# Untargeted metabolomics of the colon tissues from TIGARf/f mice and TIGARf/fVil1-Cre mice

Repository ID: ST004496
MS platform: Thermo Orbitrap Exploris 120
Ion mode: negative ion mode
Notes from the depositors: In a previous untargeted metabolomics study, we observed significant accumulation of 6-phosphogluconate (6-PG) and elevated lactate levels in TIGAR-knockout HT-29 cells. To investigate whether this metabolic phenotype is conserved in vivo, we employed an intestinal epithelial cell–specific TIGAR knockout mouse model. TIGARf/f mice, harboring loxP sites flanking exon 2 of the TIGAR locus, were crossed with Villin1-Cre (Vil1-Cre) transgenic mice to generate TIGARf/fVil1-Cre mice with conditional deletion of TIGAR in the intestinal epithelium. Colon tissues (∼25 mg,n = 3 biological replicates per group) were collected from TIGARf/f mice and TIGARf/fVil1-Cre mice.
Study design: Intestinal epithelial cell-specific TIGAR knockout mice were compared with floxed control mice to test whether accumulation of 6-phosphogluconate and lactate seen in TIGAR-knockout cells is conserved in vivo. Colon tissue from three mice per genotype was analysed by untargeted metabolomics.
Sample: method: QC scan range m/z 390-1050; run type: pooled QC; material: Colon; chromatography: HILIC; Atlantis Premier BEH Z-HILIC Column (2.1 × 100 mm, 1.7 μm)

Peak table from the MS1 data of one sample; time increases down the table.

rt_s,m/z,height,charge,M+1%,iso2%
345,440.947,2.5e4,-,-,-
345,591.880,2.2e4,-,-,-
345,774.892,2.2e4,-,-,-
345,768.881,2.1e4,-,-,-
345,752.911,2.0e4,-,-,-
345,522.950,1.9e4,-,-,-
345,856.896,1.8e4,-,-,-
345,422.919,1.4e4,-,-,-
345,673.882,1.2e4,-,-,-
346,566.923,4.5e4,-,-,-
346,471.920,3.7e4,-,-,-
346,449.938,3.6e4,-,-,-
346,531.942,3.1e4,-,-,-
346,526.905,2.2e4,-,-,-
346,484.920,1.6e4,-,-,-
346,664.897,1.3e4,-,-,-
346,669.033,5.8e4,-,-,-
346,685.007,5.2e4,-,-,-
346,728.971,4.9e4,-,-,-
346,750.953,4.8e4,1,19,-
346,648.927,4.5e4,-,-,-
346,553.924,4.4e4,-,-,-
346,544.936,3.7e4,-,-,-
346,832.956,3.6e4,1,22,-
346,826.948,2.9e4,-,-,-
346,848.931,2.5e4,-,-,-
346,914.960,2.2e4,-,-,-
346,693.991,2.2e4,-,-,-
346,569.898,2.1e4,-,-,-
346,651.901,2.1e4,-,-,-
346,608.908,2.0e4,-,-,-
346,775.992,1.7e4,-,-,-
346,444.901,1.4e4,-,-,-
346,638.901,1.2e4,-,-,-
346,813.946,1.2e4,-,-,-
346,722.963,1.1e4,-,-,-
346,644.990,1.1e4,-,-,-
347,855.021,3.9e4,-,-,-
347,635.926,3.9e4,-,-,-
347,672.008,3.5e4,-,-,-
347,865.888,1.2e4,-,-,-
348,455.954,4.6e4,-,-,-
348,559.939,4.5e4,-,-,-
348,641.941,4.3e4,-,-,-
348,723.945,3.6e4,-,-,-
348,805.949,3.0e4,-,-,-
348,717.929,2.7e4,-,-,-
348,537.958,2.1e4,-,-,-
348,493.910,2.1e4,-,-,-
348,739.919,1.8e4,-,-,-
348,799.932,1.8e4,-,-,-
348,657.916,1.7e4,-,-,-
348,556.899,1.6e4,-,-,-
348,575.912,1.5e4,-,-,-
348,808.919,1.5e4,-,-,-
348,701.878,1.5e4,-,-,-
348,783.881,1.4e4,-,-,-
348,881.935,1.1e4,-,-,-
348,746.011,4.5e4,-,-,-
348,502.976,4.3e4,-,-,-
348,584.979,4.3e4,-,-,-
348,433.972,3.8e4,-,-,-
348,436.946,3.3e4,-,-,-
348,420.972,3.2e4,-,-,-
348,666.983,3.2e4,-,-,-
348,828.014,2.8e4,-,-,-
348,477.936,2.8e4,-,-,-
348,515.975,2.7e4,-,-,-
348,521.984,2.7e4,-,-,-
348,597.979,2.5e4,-,-,-
348,679.982,2.4e4,-,-,-
348,761.985,2.2e4,-,-,-
348,843.987,1.5e4,-,-,-
348,493.984,1.4e4,-,-,-
348,669.958,1.3e4,-,-,-
348,587.955,1.2e4,-,-,-
348,732.933,1.1e4,-,-,-
349,514.971,1.2e4,-,-,-
350,467.941,4.0e4,-,-,-
350,549.943,3.4e4,-,-,-
350,428.979,3.4e4,-,-,-
350,587.983,3.4e4,-,-,-
350,631.946,3.3e4,-,-,-
350,592.987,3.1e4,-,-,-
350,510.981,2.9e4,-,-,-
350,669.987,2.7e4,-,-,-
350,713.950,2.5e4,-,-,-
350,756.994,2.1e4,-,-,-
350,612.009,2.1e4,-,-,-
350,647.995,1.9e4,-,-,-
350,423.976,1.8e4,-,-,-
350,470.915,1.7e4,-,-,-
350,565.992,1.7e4,-,-,-
350,817.935,1.6e4,-,-,-
350,841.978,1.5e4,-,-,-
350,552.918,1.5e4,-,-,-
350,899.939,1.5e4,-,-,-
350,729.922,1.5e4,-,-,-
350,465.961,1.5e4,-,-,-
350,431.954,1.5e4,-,-,-
350,647.919,1.4e4,-,-,-
350,795.956,1.3e4,-,-,-
350,759.973,1.3e4,-,-,-
350,811.924,1.3e4,-,-,-
350,921.001,1.2e4,-,-,-
350,565.917,1.1e4,-,-,-
350,716.922,1.1e4,-,-,-
350,483.915,1.1e4,-,-,-
350,448.004,4.6e4,1,12,-
350,818.018,4.1e4,1,18,-
350,751.992,2.1e4,-,-,-
350,833.994,1.9e4,-,-,-
350,729.998,1.5e4,-,-,-
350,483.988,1.4e4,-,-,-
350,811.999,1.4e4,-,-,-
350,923.982,1.3e4,-,-,-
350,694.003,1.3e4,-,-,-
350,547.965,1.3e4,-,-,-
350,1005.985,1.2e4,-,-,-
350,634.920,1.1e4,-,-,-
350,629.964,1.1e4,-,-,-
350,915.998,1.1e4,-,-,-
350,776.007,1.1e4,-,-,-
351,549.038,3.2e4,-,-,-
351,653.023,2.8e4,-,-,-
351,735.026,2.6e4,-,-,-
351,631.042,2.2e4,-,-,-
351,900.021,2.2e4,-,-,-
351,571.020,2.1e4,-,-,-
351,530.007,2.1e4,-,-,-
351,586.994,1.7e4,-,-,-
351,552.012,1.7e4,-,-,-
352,715.995,1.5e4,-,-,-
352,586.059,1.9e4,-,-,-
353,730.930,4.0e4,-,-,-
353,633.992,1.6e4,-,-,-
353,954.952,1.1e4,-,-,-
353,772.912,1.1e4,-,-,-
354,629.135,2.8e4,-,-,-
354,608.991,2.3e4,-,-,-
354,674.971,1.2e4,-,-,-
354,444.984,2.0e4,-,-,-
354,960.965,1.6e4,-,-,-
354,1008.969,1.5e4,-,-,-
354,733.985,1.5e4,-,-,-
355,836.979,4.5e4,-,-,-
355,650.980,4.1e4,-,-,-
355,812.934,2.7e4,-,-,-
355,718.012,1.5e4,-,-,-
355,912.963,1.3e4,-,-,-
355,976.940,1.2e4,-,-,-
356,796.958,4.4e4,-,-,-
356,649.010,3.7e4,1,21,-
356,627.019,3.5e4,1,22,-
356,662.946,2.7e4,-,-,-
356,748.958,2.1e4,-,-,-
356,532.982,2.0e4,-,-,-
356,905.978,1.6e4,-,-,-
356,770.953,1.6e4,-,-,-
356,806.921,1.1e4,-,-,-
356,852.953,1.1e4,-,-,-
356,480.984,1.1e4,-,-,-
356,732.983,4.8e4,-,-,-
356,545.015,3.6e4,-,-,-
356,878.961,2.6e4,-,-,-
356,569.981,1.9e4,-,-,-
356,894.936,1.9e4,-,-,-
356,830.961,1.5e4,-,-,-
356,666.954,1.5e4,-,-,-
356,547.990,1.3e4,-,-,-
356,921.954,1.2e4,-,-,-
356,815.907,1.2e4,-,-,-
356,702.935,1.1e4,-,-,-
357,814.985,3.7e4,1,25,-
357,715.039,3.7e4,1,24,-
357,567.006,3.0e4,-,-,-
357,757.949,2.8e4,1,16,-
357,712.963,2.8e4,-,-,-
357,896.988,2.4e4,1,27,-
357,526.988,2.2e4,-,-,-
357,638.984,2.0e4,1,18,-
357,688.947,1.8e4,-,-,-
357,844.965,1.8e4,-,-,-
357,684.992,1.5e4,-,-,-
357,942.938,1.4e4,-,-,-
357,755.979,1.4e4,-,-,-
357,653.956,1.4e4,1,56,-
357,716.955,1.3e4,-,-,-
357,731.012,1.2e4,-,-,-
357,606.998,1.1e4,-,-,-
357,903.005,5.1e4,1,27,-
357,778.992,3.2e4,1,23,-
357,823.976,2.9e4,1,23,-
357,794.966,2.2e4,-,-,-
357,860.995,2.2e4,-,-,-
357,926.967,2.1e4,-,-,-
357,465.986,2.1e4,-,-,-
357,485.003,1.5e4,-,-,-
357,735.957,1.3e4,-,-,-
357,860.936,1.3e4,-,-,-
